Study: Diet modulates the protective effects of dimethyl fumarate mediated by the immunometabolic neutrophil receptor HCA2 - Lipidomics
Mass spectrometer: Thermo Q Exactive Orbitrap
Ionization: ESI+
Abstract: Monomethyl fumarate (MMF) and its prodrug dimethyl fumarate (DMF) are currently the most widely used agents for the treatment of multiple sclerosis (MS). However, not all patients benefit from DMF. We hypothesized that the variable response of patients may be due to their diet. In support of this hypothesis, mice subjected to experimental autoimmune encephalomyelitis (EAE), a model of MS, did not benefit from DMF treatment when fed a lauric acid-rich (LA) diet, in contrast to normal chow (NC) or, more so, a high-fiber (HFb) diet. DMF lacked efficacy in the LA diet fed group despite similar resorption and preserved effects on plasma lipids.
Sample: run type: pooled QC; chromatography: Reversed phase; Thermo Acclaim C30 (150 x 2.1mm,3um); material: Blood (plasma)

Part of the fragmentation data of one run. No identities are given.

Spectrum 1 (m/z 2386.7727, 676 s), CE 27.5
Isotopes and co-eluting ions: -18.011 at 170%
msms = {1654.7803: 99, 1411.2980: 100, 949.1487: 95, 810.5959: 136, 809.5883: 207, 808.5826: 406, 750.5221: 223, 749.5093: 365, 637.4977: 77, 627.5296: 111, 626.5241: 370, 625.5157: 457, 604.5480: 130, 603.5422: 93, 540.1019: 74, 276.2510: 66, 198.0892: 123, 185.0766: 106, 184.0735: 999, 183.2997: 54}

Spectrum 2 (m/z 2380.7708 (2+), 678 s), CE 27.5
msms = {1595.1730: 68, 1594.1791: 96, 809.5882: 244, 808.5846: 999, 800.6149: 46, 750.5162: 129, 749.5112: 568, 626.5216: 122, 625.5179: 603, 603.5360: 118}

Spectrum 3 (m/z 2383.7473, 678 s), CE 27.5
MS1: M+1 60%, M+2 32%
msms = {812.5240: 41, 810.5917: 167, 809.5884: 467, 808.5846: 701, 751.5159: 109, 750.5145: 350, 749.5109: 593, 627.5245: 139, 626.5215: 549, 625.5180: 999, 604.5403: 132, 603.5364: 260, 465.2398: 47, 198.0898: 141, 184.0738: 264}

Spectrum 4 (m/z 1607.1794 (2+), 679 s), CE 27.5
msms = {2905.6609: 85, 2554.8298: 91, 1795.0109: 78, 1751.6718: 86, 833.5908: 111, 832.5876: 240, 809.5929: 398, 808.5841: 881, 773.5134: 183, 750.5151: 223, 749.5123: 694, 745.4689: 68, 708.9019: 96, 650.5255: 128, 649.5229: 354, 626.5225: 290, 625.5190: 999, 604.5392: 66, 603.5397: 175, 492.7410: 60, 400.4980: 65, 377.8316: 59}

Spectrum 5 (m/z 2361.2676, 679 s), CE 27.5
msms = {808.5851: 145, 787.6126: 44, 786.5943: 70, 750.5199: 53, 749.5106: 96, 626.5252: 60, 625.5187: 151, 198.0901: 45, 185.0777: 70, 184.0739: 999}

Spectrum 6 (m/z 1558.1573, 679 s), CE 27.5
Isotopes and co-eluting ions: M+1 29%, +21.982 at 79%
msms = {649.5207: 95, 186.0775: 94, 185.0776: 162, 184.0738: 999}

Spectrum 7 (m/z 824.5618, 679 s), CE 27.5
msms = {184.0739: 999, 162.9562: 131, 86.0967: 89}

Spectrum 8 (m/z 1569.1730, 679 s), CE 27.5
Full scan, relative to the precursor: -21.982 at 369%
msms = {974.8790: 107, 626.5283: 134, 625.5217: 239, 599.5026: 188, 572.2913: 119, 556.6391: 97, 248.3423: 78, 244.7047: 70, 210.6748: 91, 198.0888: 70, 185.0774: 94, 184.0738: 999, 146.9818: 326, 121.5746: 50, 112.3556: 51}

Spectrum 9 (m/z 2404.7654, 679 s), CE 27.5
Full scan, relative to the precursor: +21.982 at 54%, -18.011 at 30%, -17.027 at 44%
msms = {1329.4351: 118, 809.5967: 382, 808.5798: 755, 773.5005: 124, 750.5205: 197, 749.5123: 658, 672.1773: 120, 649.5187: 202, 626.5256: 326, 625.5212: 999, 610.3921: 110, 604.5458: 125, 603.5328: 198, 505.7538: 99, 262.6621: 78, 198.0900: 171, 184.0736: 370, 165.4078: 66}

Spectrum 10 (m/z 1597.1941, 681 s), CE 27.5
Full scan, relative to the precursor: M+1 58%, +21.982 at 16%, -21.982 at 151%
msms = {810.5944: 62, 809.5876: 76, 808.5824: 72, 751.5181: 44, 750.5160: 81, 749.5116: 92, 627.5249: 81, 626.5220: 149, 625.5184: 188, 604.5408: 42, 603.5341: 47, 185.0777: 41, 184.0739: 999, 146.9822: 167}

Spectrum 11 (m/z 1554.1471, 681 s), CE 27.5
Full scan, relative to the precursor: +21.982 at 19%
msms = {786.6016: 48, 184.0740: 999}

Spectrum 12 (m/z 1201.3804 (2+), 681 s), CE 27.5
msms = {809.5879: 259, 808.5853: 749, 750.5157: 224, 749.5118: 642, 626.5219: 299, 625.5186: 999, 604.5380: 65, 603.5369: 239, 465.2389: 44}

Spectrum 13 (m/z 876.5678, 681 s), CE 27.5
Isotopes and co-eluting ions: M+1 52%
msms = {808.5848: 251, 749.5113: 364, 625.5183: 879, 603.5375: 245, 465.2390: 50, 146.9822: 999, 91.9529: 126, 86.0967: 329}

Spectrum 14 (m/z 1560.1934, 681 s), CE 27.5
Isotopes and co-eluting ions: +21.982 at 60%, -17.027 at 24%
msms = {1224.0400: 40, 1086.6759: 56, 963.9622: 41, 507.1470: 42, 185.0768: 60, 184.0739: 999}

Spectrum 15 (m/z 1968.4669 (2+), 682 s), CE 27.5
msms = {1573.1793: 72, 1572.1953: 94, 809.5942: 391, 808.5831: 999, 787.6063: 125, 786.6005: 266, 750.5163: 275, 749.5092: 450, 626.5234: 229, 625.5150: 458, 604.5392: 82, 603.5408: 137, 409.6746: 55, 289.3349: 53}

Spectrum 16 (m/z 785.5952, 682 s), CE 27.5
msms = {184.0739: 999, 91.9547: 73, 91.9483: 75, 86.0967: 43}

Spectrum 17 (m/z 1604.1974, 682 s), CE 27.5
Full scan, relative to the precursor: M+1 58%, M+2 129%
msms = {1602.5194: 90, 826.1376: 73, 808.5897: 83, 749.5182: 91, 658.8206: 74, 627.5338: 91, 625.5276: 74, 559.0537: 61, 517.3428: 65, 507.0985: 93, 273.4752: 44, 184.0739: 999, 146.9820: 153, 135.3694: 41, 123.4540: 41}

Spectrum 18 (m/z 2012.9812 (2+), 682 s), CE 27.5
msms = {1881.4722: 112, 1397.5116: 118, 832.5924: 136, 809.5997: 452, 808.5831: 999, 750.5180: 240, 749.5094: 540, 698.0030: 98, 649.5248: 132, 626.5222: 357, 625.5189: 713, 492.8961: 93, 388.7133: 85, 317.8142: 96}

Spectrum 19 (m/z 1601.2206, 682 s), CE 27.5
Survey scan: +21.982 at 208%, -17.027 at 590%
msms = {1192.8394: 85, 1057.3013: 71, 809.5953: 93, 650.5186: 117, 627.5257: 92, 626.5178: 132, 625.5220: 221, 605.5579: 65, 603.5364: 84, 548.8373: 61, 533.9501: 65, 319.0838: 66, 278.8079: 68, 198.0896: 66, 190.5718: 59, 185.0772: 183, 184.0738: 999, 146.9819: 199}

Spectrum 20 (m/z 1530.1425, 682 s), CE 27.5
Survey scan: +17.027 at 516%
msms = {959.8261: 91, 841.0690: 93, 698.7487: 87, 454.6271: 72, 364.5844: 73, 295.0648: 69, 213.3461: 64, 184.0741: 999, 182.3433: 59, 155.2626: 67, 131.3724: 64, 119.5144: 63}

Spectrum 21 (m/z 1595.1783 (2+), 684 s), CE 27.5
msms = {1595.1941: 49, 809.5881: 779, 808.5846: 999, 750.5153: 481, 749.5120: 789, 626.5220: 597, 625.5184: 989, 604.5398: 119, 603.5372: 216}

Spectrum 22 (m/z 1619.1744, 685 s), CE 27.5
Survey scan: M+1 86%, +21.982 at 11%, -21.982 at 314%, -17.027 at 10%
msms = {1031.8535: 78, 833.5999: 109, 832.5887: 193, 809.5912: 235, 808.5847: 344, 774.5226: 198, 773.5146: 238, 750.5177: 266, 749.5101: 572, 650.5226: 586, 649.5150: 603, 628.5435: 84, 627.5309: 86, 626.5214: 580, 625.5178: 999, 604.5401: 155, 603.5367: 226, 459.2774: 75, 342.6073: 76, 198.0901: 96, 184.0734: 206, 146.9821: 987}

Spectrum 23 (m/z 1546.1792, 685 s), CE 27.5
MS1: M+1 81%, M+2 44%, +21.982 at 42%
msms = {184.0738: 999}

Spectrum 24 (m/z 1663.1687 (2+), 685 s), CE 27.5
msms = {1595.1815: 72, 1468.1881: 54, 1289.0967: 49, 809.5891: 635, 808.7341: 50, 808.5844: 999, 750.5157: 327, 749.5115: 615, 626.5224: 342, 625.5176: 715, 604.5372: 63, 603.5390: 141, 493.8260: 43, 438.6569: 42}

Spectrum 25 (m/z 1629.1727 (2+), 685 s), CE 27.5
msms = {1994.9684: 53, 1595.1952: 73, 810.5920: 63, 809.5879: 356, 808.5839: 999, 750.5142: 293, 749.5130: 547, 727.8211: 59, 626.5224: 312, 625.5184: 726, 604.5488: 50, 603.5361: 184, 387.4302: 42}

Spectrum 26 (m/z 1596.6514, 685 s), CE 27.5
msms = {810.5925: 98, 809.5887: 170, 808.5833: 140, 751.5190: 72, 750.5149: 194, 749.5117: 182, 627.5259: 140, 626.5216: 312, 625.5186: 336, 604.5388: 82, 603.5358: 90, 198.0892: 47, 184.0738: 999, 146.9822: 356}

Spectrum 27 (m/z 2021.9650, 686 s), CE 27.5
msms = {1469.6761: 102, 809.5895: 318, 808.5825: 664, 750.5195: 192, 749.5168: 470, 727.8953: 86, 626.5226: 292, 625.5165: 999, 603.5391: 280, 515.0898: 83, 342.2416: 83, 269.4524: 63, 262.7180: 60, 238.8737: 60, 203.6789: 57, 198.0889: 69, 184.0735: 160, 146.9825: 395}

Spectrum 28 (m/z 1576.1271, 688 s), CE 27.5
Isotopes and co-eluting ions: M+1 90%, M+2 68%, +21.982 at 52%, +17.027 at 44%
msms = {982.9513: 44, 808.5840: 188, 749.5128: 200, 688.6905: 44, 626.5251: 68, 625.5186: 365, 603.5394: 121, 544.0972: 43, 186.0781: 92, 185.0772: 120, 184.0739: 999, 146.9823: 195}

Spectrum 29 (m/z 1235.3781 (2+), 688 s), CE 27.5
msms = {1454.1454: 60, 809.5837: 287, 808.5833: 999, 752.5167: 42, 750.5143: 264, 750.3441: 41, 749.5088: 659, 626.5200: 306, 625.5184: 971, 604.5404: 59, 603.5393: 205, 599.4894: 44, 598.6793: 41, 506.6353: 48, 304.6368: 40, 198.0893: 70}

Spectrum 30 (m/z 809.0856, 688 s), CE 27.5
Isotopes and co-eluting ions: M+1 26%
msms = {749.5142: 102, 626.5217: 73, 625.5188: 488, 603.5370: 162, 465.2402: 47, 184.0741: 132, 146.9822: 999, 91.9520: 54, 86.0967: 317}

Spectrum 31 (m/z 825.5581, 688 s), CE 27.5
msms = {185.0775: 103, 184.0739: 999, 162.9561: 69, 86.0966: 80}

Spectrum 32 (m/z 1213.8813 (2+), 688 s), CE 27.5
msms = {833.5891: 175, 832.5869: 330, 809.5887: 244, 808.5839: 725, 774.0372: 101, 773.5157: 264, 750.5169: 227, 749.5065: 678, 710.2706: 125, 650.5173: 133, 649.5108: 687, 648.5777: 147, 626.5250: 366, 625.5187: 999, 603.5371: 247, 450.9543: 102, 375.6390: 75, 374.6185: 81, 301.1617: 76, 270.6521: 77, 218.1132: 72, 173.9700: 72}

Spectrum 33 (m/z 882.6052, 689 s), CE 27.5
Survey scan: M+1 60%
msms = {853.1123: 318, 838.1042: 310, 624.2463: 323, 460.0444: 283, 452.4216: 288, 398.4428: 282, 128.9126: 295, 91.9504: 999}

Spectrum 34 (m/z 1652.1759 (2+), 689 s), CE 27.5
msms = {3117.1086: 333, 1045.2593: 273, 809.5862: 313, 808.5860: 999, 781.8342: 231, 779.5275: 266, 750.5085: 342, 749.5118: 803, 628.5097: 239, 626.5255: 378, 625.5151: 951, 301.8447: 257, 228.4263: 188, 227.8187: 209}

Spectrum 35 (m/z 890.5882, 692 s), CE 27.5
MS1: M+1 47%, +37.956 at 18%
msms = {808.5740: 398, 749.5033: 338, 625.5198: 999, 603.5405: 237, 295.8445: 144, 285.8039: 138, 246.7460: 127, 188.1225: 134, 146.9822: 986, 109.8571: 116, 91.9548: 288, 91.9490: 260, 86.0966: 362}

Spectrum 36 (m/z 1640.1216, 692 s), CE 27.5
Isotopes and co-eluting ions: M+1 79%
msms = {944.1076: 383, 749.5115: 839, 625.5212: 999, 603.5317: 362, 447.9199: 276, 382.6999: 280, 240.1913: 245, 185.7249: 193, 149.8472: 209, 146.9816: 979, 132.2172: 182, 121.3293: 159}

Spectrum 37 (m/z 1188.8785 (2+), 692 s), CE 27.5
msms = {1647.6825: 365, 1537.5491: 363, 1379.0198: 342, 851.2084: 300, 809.1110: 298, 808.5859: 871, 749.5168: 623, 726.1046: 280, 626.5252: 351, 625.5184: 999, 603.5391: 457, 599.5027: 327, 497.6277: 240, 492.0949: 247, 228.4189: 188, 182.8652: 185, 176.3724: 169}

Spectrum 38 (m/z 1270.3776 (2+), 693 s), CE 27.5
msms = {2300.2800: 225, 809.5945: 503, 808.5794: 999, 750.5148: 364, 749.5116: 427, 626.5235: 545, 625.5175: 955, 603.5334: 251, 557.9228: 157, 513.5425: 206}

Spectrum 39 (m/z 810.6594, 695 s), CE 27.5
msms = {184.0739: 999, 86.0966: 50}

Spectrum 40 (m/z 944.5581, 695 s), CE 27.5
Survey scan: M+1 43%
msms = {808.5767: 390, 749.5082: 394, 676.5311: 145, 625.5183: 965, 603.5331: 278, 456.0037: 117, 306.6927: 124, 169.9769: 94, 146.9823: 999, 91.9491: 318, 86.0964: 530}

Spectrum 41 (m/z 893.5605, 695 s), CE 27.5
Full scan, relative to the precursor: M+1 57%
msms = {808.5783: 432, 749.5117: 499, 728.3654: 168, 710.5781: 477, 625.5211: 999, 603.5352: 299, 385.7268: 171, 234.9476: 164, 146.9825: 971, 91.9511: 742, 86.0967: 501, 62.0313: 129}

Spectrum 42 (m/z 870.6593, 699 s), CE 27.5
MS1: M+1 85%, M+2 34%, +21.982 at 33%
msms = {687.5322: 78, 184.0740: 999, 91.9512: 85, 86.0969: 46}

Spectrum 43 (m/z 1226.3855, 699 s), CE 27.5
msms = {808.5851: 329, 675.5291: 430, 625.5155: 390, 569.7482: 163, 523.9060: 178, 503.8470: 164, 146.9823: 999, 111.0333: 153, 109.0305: 142, 105.0881: 140, 91.9543: 264, 91.9485: 320, 86.0965: 328}

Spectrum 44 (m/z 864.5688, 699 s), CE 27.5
msms = {186.0788: 63, 185.0773: 213, 184.0739: 999, 86.0966: 57}

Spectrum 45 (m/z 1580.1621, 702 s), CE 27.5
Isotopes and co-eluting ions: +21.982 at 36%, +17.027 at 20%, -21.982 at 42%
msms = {185.0774: 48, 184.0738: 999}

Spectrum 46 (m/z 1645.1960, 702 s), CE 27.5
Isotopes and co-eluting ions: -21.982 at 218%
msms = {1271.7416: 118, 859.6042: 187, 858.6031: 243, 834.5980: 151, 808.5862: 233, 800.5297: 223, 799.5310: 408, 775.5310: 283, 750.5204: 145, 749.5131: 356, 676.5345: 675, 675.5351: 999, 653.5560: 147, 651.5370: 506, 649.5110: 144, 629.5500: 109, 626.5253: 264, 625.5172: 666, 603.5399: 177, 198.0888: 195, 184.0737: 378, 146.9821: 951}

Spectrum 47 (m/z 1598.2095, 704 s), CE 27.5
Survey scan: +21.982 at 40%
msms = {184.0739: 999}

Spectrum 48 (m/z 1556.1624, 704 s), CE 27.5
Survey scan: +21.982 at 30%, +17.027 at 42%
msms = {812.6239: 43, 184.0739: 999}

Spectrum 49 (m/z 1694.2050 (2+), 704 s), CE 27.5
msms = {859.6050: 48, 858.6008: 479, 835.6055: 62, 834.6033: 74, 799.5271: 510, 776.5326: 55, 775.5267: 55, 676.5432: 46, 675.5341: 999, 653.5475: 95, 652.5368: 58, 651.5363: 86}

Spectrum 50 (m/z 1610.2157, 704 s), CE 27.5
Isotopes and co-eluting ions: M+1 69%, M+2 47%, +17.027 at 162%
msms = {834.6027: 44, 775.5333: 47, 651.5357: 113, 184.0740: 999, 146.9822: 64}

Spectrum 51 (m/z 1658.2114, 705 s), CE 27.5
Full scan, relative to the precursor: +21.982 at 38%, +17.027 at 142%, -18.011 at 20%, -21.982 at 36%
msms = {967.4338: 81, 897.6780: 76, 858.6003: 253, 834.6050: 248, 808.5784: 95, 800.5327: 126, 799.5337: 243, 775.5277: 295, 676.5440: 214, 675.5342: 719, 653.5553: 115, 652.5399: 131, 651.5338: 690, 629.5559: 111, 533.2485: 65, 441.7682: 59, 283.0459: 53, 240.1254: 46, 198.0899: 130, 185.0769: 75, 184.0740: 999, 146.9822: 580}

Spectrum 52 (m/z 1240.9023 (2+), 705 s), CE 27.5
msms = {835.6014: 226, 834.6001: 653, 808.5876: 50, 800.5367: 73, 799.5360: 58, 776.5302: 159, 775.5276: 529, 750.5126: 71, 676.5406: 85, 675.5355: 105, 653.5483: 42, 652.5386: 275, 651.5341: 999, 630.5540: 49, 629.5510: 166, 626.5223: 44, 625.5167: 60}

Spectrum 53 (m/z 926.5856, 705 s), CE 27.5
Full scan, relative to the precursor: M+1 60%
msms = {858.6070: 132, 799.5259: 277, 675.5345: 999, 653.5562: 124, 146.9822: 402, 91.9533: 93, 86.0967: 289, 75.0589: 54}

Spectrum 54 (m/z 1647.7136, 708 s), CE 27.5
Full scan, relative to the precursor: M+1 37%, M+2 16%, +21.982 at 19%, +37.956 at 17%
msms = {835.6033: 165, 834.6010: 163, 776.5310: 163, 775.5269: 205, 652.5377: 375, 651.5344: 471, 630.5537: 67, 629.5520: 102, 198.0895: 58, 184.0738: 999, 146.9821: 334}

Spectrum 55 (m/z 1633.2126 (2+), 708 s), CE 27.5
msms = {1892.8883: 176, 1330.0803: 168, 859.6118: 160, 858.6016: 373, 835.6111: 479, 834.6004: 891, 813.0187: 137, 808.5858: 240, 799.5363: 305, 797.5948: 163, 796.5893: 251, 776.5306: 146, 775.5197: 593, 676.5393: 549, 675.5367: 661, 652.5343: 551, 651.5332: 999, 629.5557: 162, 625.5205: 213, 591.5482: 130, 292.0921: 118}

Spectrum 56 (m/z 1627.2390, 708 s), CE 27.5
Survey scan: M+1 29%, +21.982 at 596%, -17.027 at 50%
msms = {651.5347: 42, 185.0775: 145, 184.0739: 999}

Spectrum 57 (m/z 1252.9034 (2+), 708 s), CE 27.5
msms = {859.6035: 132, 858.6035: 246, 835.6056: 219, 834.6008: 649, 800.5365: 109, 799.5291: 395, 776.5280: 138, 775.5257: 511, 676.5371: 211, 675.5352: 654, 653.5544: 69, 652.5383: 282, 651.5342: 999, 630.5521: 48, 629.5532: 185, 491.2544: 50}

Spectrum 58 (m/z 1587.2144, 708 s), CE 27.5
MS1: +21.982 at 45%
msms = {185.0771: 60, 184.0739: 999}

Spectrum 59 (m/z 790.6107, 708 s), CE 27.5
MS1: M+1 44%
msms = {184.0740: 999, 86.0968: 44}

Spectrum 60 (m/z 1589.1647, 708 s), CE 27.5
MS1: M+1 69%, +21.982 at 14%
msms = {185.0774: 66, 184.0739: 999}

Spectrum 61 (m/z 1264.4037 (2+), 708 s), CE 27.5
msms = {2509.6587: 52, 2291.9263: 48, 1206.2025: 42, 859.6102: 123, 858.6010: 432, 835.6072: 114, 834.6006: 215, 800.5348: 167, 799.5259: 457, 776.5292: 49, 775.5300: 269, 676.5403: 285, 675.5345: 999, 653.5527: 103, 652.5412: 134, 651.5341: 419, 629.5565: 84, 506.3638: 56}

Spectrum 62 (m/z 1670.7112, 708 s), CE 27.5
msms = {858.6021: 248, 835.6026: 43, 834.6008: 269, 799.5265: 387, 775.5256: 327, 676.5363: 106, 675.5346: 999, 653.5521: 122, 652.5332: 90, 651.5344: 670, 629.5527: 182, 198.0894: 84, 146.9821: 463}

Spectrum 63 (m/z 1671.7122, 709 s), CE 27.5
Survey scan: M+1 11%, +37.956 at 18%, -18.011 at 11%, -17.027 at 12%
msms = {859.5993: 247, 858.6003: 203, 835.6018: 245, 834.6048: 221, 800.5286: 293, 799.5272: 339, 776.5309: 266, 775.5281: 370, 677.5438: 90, 676.5377: 906, 675.5344: 999, 654.5612: 83, 653.5460: 172, 652.5381: 602, 651.5349: 831, 630.5591: 100, 629.5545: 145, 507.0142: 53, 469.2707: 54, 198.0891: 107, 184.0739: 489, 146.9821: 750}
